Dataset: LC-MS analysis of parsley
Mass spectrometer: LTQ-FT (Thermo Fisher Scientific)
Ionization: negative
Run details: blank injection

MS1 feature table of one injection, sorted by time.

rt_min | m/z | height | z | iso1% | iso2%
100.18 | 794.9511 | 2.0e3 | - | - | -
100.18 | 574.3271 | 1.9e3 | - | - | -
100.18 | 843.5326 | 1.9e3 | - | - | -
100.18 | 472.2580 | 1.5e3 | - | - | -
100.18 | 565.6122 | 1.4e3 | - | - | -
100.18 | 518.2176 | 1.4e3 | - | - | -
100.18 | 409.2625 | 1.2e3 | - | - | -
100.18 | 1152.7664 | 1.2e3 | - | - | -
100.18 | 999.8651 | 1.1e3 | - | - | -
100.18 | 705.4981 | 1.1e3 | - | - | -
100.18 | 765.5372 | 1.0e3 | - | - | -
100.18 | 803.5649 | 9.9e2 | - | - | -
100.18 | 687.5418 | 8.1e2 | - | - | -
100.23 | 496.3499 | 2.4e3 | - | - | -
100.23 | 921.2189 | 2.0e3 | - | - | -
100.23 | 611.9556 | 1.7e3 | - | - | -
100.23 | 643.5336 | 1.4e3 | - | - | -
100.23 | 313.2385 | 1.3e3 | - | - | -
100.23 | 425.1896 | 1.3e3 | - | - | -
100.23 | 449.9440 | 1.2e3 | - | - | -
100.23 | 779.5165 | 1.0e3 | - | - | -
100.23 | 481.0294 | 8.2e2 | - | - | -
100.27 | 532.1309 | 2.1e3 | - | - | -
100.27 | 368.4994 | 1.9e3 | - | - | -
100.27 | 837.2174 | 1.7e3 | - | - | -
100.27 | 532.2499 | 1.5e3 | - | - | -
100.27 | 559.4543 | 1.4e3 | - | - | -
100.27 | 298.2470 | 1.4e3 | - | - | -
100.27 | 510.4962 | 1.4e3 | - | - | -
100.27 | 414.2343 | 1.4e3 | - | - | -
100.27 | 670.7138 | 1.3e3 | - | - | -
100.27 | 368.4948 | 1.2e3 | - | - | -
100.27 | 480.9216 | 1.2e3 | - | - | -
100.27 | 1032.8459 | 1.1e3 | - | - | -
100.27 | 786.4611 | 1.1e3 | - | - | -
100.27 | 329.2335 | 9.3e2 | - | - | -
100.31 | 1104.7779 | 2.2e3 | - | - | -
100.31 | 1118.8851 | 1.9e3 | - | - | -
100.31 | 1035.8408 | 1.9e3 | - | - | -
100.31 | 609.2258 | 1.8e3 | - | - | -
100.31 | 449.3818 | 1.7e3 | - | - | -
100.31 | 676.6031 | 1.4e3 | - | - | -
100.31 | 837.4821 | 1.3e3 | - | - | -
100.31 | 958.4091 | 1.2e3 | - | - | -
100.31 | 297.1526 | 1.2e3 | - | - | -
100.35 | 253.2537 | 2.4e3 | - | - | -
100.35 | 345.4566 | 2.3e3 | - | - | -
100.35 | 453.2632 | 2.2e3 | - | - | -
100.35 | 463.2742 | 2.1e3 | - | - | -
100.35 | 368.4893 | 2.1e3 | - | - | -
100.35 | 747.8711 | 1.6e3 | - | - | -
100.35 | 425.1791 | 1.6e3 | - | - | -
100.35 | 489.2190 | 1.5e3 | - | - | -
100.35 | 225.0621 | 1.4e3 | - | - | -
100.35 | 473.2250 | 1.1e3 | - | - | -
100.35 | 450.3196 | 1.0e3 | - | - | -
100.35 | 723.5098 | 9.3e2 | - | - | -
100.40 | 517.4719 | 2.0e3 | - | - | -
100.40 | 806.5114 | 1.5e3 | - | - | -
100.40 | 471.2584 | 1.2e3 | - | - | -
100.40 | 715.5368 | 1.1e3 | - | - | -
100.40 | 456.2711 | 1.1e3 | - | - | -
100.44 | 446.2408 | 2.4e3 | - | - | -
100.44 | 470.2430 | 2.3e3 | - | - | -
100.44 | 921.2425 | 2.1e3 | - | - | -
100.44 | 448.5415 | 1.9e3 | - | - | -
100.44 | 442.2839 | 1.8e3 | - | - | -
100.44 | 534.1275 | 1.7e3 | - | - | -
100.44 | 459.2001 | 1.5e3 | - | - | -
100.44 | 744.9545 | 1.3e3 | - | - | -
100.44 | 798.5367 | 1.0e3 | - | - | -
100.44 | 724.5175 | 9.0e2 | - | - | -
100.48 | 408.2681 | 2.5e3 | - | - | -
100.48 | 395.2389 | 2.4e3 | - | - | -
100.48 | 405.2680 | 2.1e3 | - | - | -
100.48 | 489.1932 | 1.8e3 | - | - | -
100.48 | 481.9961 | 1.5e3 | - | - | -
100.48 | 331.0342 | 1.3e3 | - | - | -
100.48 | 468.2352 | 1.2e3 | - | - | -
100.48 | 321.0054 | 1.2e3 | - | - | -
100.52 | 520.9690 | 2.1e3 | - | - | -
100.52 | 518.7156 | 2.0e3 | - | - | -
100.52 | 801.5300 | 1.7e3 | - | - | -
100.52 | 477.2112 | 1.6e3 | - | - | -
100.52 | 482.8589 | 1.4e3 | - | - | -
100.52 | 439.1929 | 1.3e3 | - | - | -
100.52 | 394.8208 | 1.2e3 | - | - | -
100.52 | 383.2415 | 1.2e3 | - | - | -
100.57 | 444.9730 | 2.5e3 | - | - | -
100.57 | 591.2155 | 1.9e3 | - | - | -
100.57 | 532.2524 | 1.8e3 | - | - | -
100.57 | 481.5659 | 1.5e3 | - | - | -
100.57 | 297.1530 | 1.5e3 | - | - | -
100.57 | 371.2260 | 1.4e3 | - | - | -
100.57 | 703.5738 | 1.2e3 | - | - | -
100.57 | 263.2183 | 1.2e3 | - | - | -
100.61 | 450.5076 | 2.4e3 | - | - | -
100.61 | 422.7979 | 1.6e3 | - | - | -
100.61 | 1082.7729 | 1.6e3 | - | - | -
100.61 | 576.3237 | 1.5e3 | - | - | -
